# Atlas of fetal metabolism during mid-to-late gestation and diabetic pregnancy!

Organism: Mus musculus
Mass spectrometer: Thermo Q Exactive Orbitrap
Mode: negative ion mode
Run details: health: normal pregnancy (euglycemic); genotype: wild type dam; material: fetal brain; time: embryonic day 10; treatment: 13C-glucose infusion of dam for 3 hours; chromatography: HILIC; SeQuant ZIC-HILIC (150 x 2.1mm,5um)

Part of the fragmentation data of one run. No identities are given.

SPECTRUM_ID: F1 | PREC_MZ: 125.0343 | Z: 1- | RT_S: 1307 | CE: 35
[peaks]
72.920 / 75.0;
112.990 / 95.7;
116.860 / 80.7;
125.034 / 100.0

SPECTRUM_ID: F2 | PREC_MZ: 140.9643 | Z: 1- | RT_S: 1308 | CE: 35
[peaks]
56.994 / 2.2;
74.992 / 100.0;
75.993 / 6.1;
117.039 / 2.5;
140.964 / 2.6

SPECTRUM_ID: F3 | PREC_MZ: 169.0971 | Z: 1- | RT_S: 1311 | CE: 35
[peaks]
74.054 / 6.1;
94.991 / 15.7;
125.096 / 6.8;
150.937 / 16.1;
169.097 / 100.0

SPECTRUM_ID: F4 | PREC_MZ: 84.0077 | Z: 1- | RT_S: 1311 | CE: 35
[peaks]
54.518 / 88.1;
54.965 / 84.6;
55.133 / 76.0;
82.197 / 100.0

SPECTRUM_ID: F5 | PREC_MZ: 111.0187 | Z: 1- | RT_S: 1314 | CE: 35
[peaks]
72.932 / 41.6;
90.683 / 39.0;
111.019 / 100.0

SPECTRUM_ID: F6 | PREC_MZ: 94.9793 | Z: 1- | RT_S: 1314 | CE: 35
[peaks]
58.971 / 2.2;
76.969 / 100.0;
94.979 / 75.2

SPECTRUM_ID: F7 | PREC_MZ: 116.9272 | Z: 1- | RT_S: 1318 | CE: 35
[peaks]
53.978 / 2.2;
59.012 / 3.1;
60.992 / 52.5;
72.968 / 23.2;
73.028 / 26.8;
74.992 / 9.3;
90.970 / 5.0;
99.924 / 19.0;
116.927 / 100.0

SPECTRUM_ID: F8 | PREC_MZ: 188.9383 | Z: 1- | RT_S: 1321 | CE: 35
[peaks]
52.012 / 4.7;
56.994 / 53.5;
59.984 / 5.8;
74.992 / 8.4;
114.964 / 10.4;
148.961 / 60.8;
173.869 / 4.9;
188.938 / 100.0

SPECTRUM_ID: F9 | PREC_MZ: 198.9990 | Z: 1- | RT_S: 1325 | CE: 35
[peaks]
58.993 / 19.3;
68.994 / 26.6;
78.958 / 4.4;
90.970 / 2.5;
128.996 / 100.0;
146.987 / 11.8;
154.959 / 17.2;
172.976 / 2.8

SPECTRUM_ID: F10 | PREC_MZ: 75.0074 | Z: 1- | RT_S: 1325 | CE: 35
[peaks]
53.796 / 3.2;
56.633 / 3.2;
59.987 / 2.8;
69.218 / 3.1;
72.992 / 4.3;
73.028 / 5.1;
75.007 / 100.0

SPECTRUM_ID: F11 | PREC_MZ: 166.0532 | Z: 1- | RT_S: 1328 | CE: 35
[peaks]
60.992 / 1.4;
68.994 / 11.4;
79.956 / 34.2;
80.964 / 2.7;
122.031 / 0.9;
122.966 / 4.6;
140.977 / 2.6;
166.053 / 100.0

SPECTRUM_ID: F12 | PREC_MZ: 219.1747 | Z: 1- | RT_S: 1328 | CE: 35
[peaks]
219.084 / 1.2;
219.130 / 1.2;
219.175 / 100.0;
219.209 / 1.6;
219.253 / 1.0
